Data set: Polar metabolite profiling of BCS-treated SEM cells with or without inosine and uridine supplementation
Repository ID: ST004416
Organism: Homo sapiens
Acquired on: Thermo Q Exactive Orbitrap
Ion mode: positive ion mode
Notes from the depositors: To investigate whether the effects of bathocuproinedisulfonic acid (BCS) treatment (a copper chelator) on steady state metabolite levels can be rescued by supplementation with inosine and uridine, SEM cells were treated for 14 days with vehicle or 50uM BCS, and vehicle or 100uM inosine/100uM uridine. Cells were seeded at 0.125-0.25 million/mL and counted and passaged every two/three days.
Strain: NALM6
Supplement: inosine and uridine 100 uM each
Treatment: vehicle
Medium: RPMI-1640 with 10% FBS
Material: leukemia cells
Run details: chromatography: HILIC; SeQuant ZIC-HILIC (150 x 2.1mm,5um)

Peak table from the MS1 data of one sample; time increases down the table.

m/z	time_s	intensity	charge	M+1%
97.028	551	1.5e5	-	-
142.050	551	1.4e5	-	-
414.124	551	1.1e5	-	-
255.064	553	8.9e5	-	-
184.143	553	3.9e5	-	-
72.044	553	2.6e5	-	-
123.100	553	1.7e5	-	-
309.093	553	1.2e5	-	-
424.089	554	4.5e5	-	-
361.116	554	3.4e5	-	-
166.127	554	2.5e5	-	-
167.068	554	2.4e5	-	-
422.338	554	1.6e5	-	-
100.039	554	1.4e5	-	-
103.039	554	1.4e5	-	-
185.056	554	1.3e5	-	-
71.939	554	1.3e5	-	-
415.082	554	1.1e5	-	-
184.090	555	2.4e5	-	-
251.185	555	2.3e5	-	-
298.078	555	1.8e5	-	-
256.030	555	1.5e5	-	-
171.040	555	1.4e5	-	-
70.065	555	1.3e5	-	-
239.066	556	8.4e5	-	-
307.065	556	7.7e5	-	-
325.076	556	7.5e5	1	18
324.092	556	6.8e5	-	-
233.065	556	6.5e5	-	-
301.066	556	4.7e5	-	-
178.071	556	3.3e5	-	-
277.139	556	3.2e5	-	-
90.091	556	3.0e5	-	-
490.140	556	2.7e5	-	-
323.108	556	2.3e5	-	-
235.056	556	2.2e5	-	-
436.108	556	1.7e5	-	-
297.134	556	1.4e5	-	-
524.105	556	1.3e5	-	-
200.164	556	1.3e5	-	-
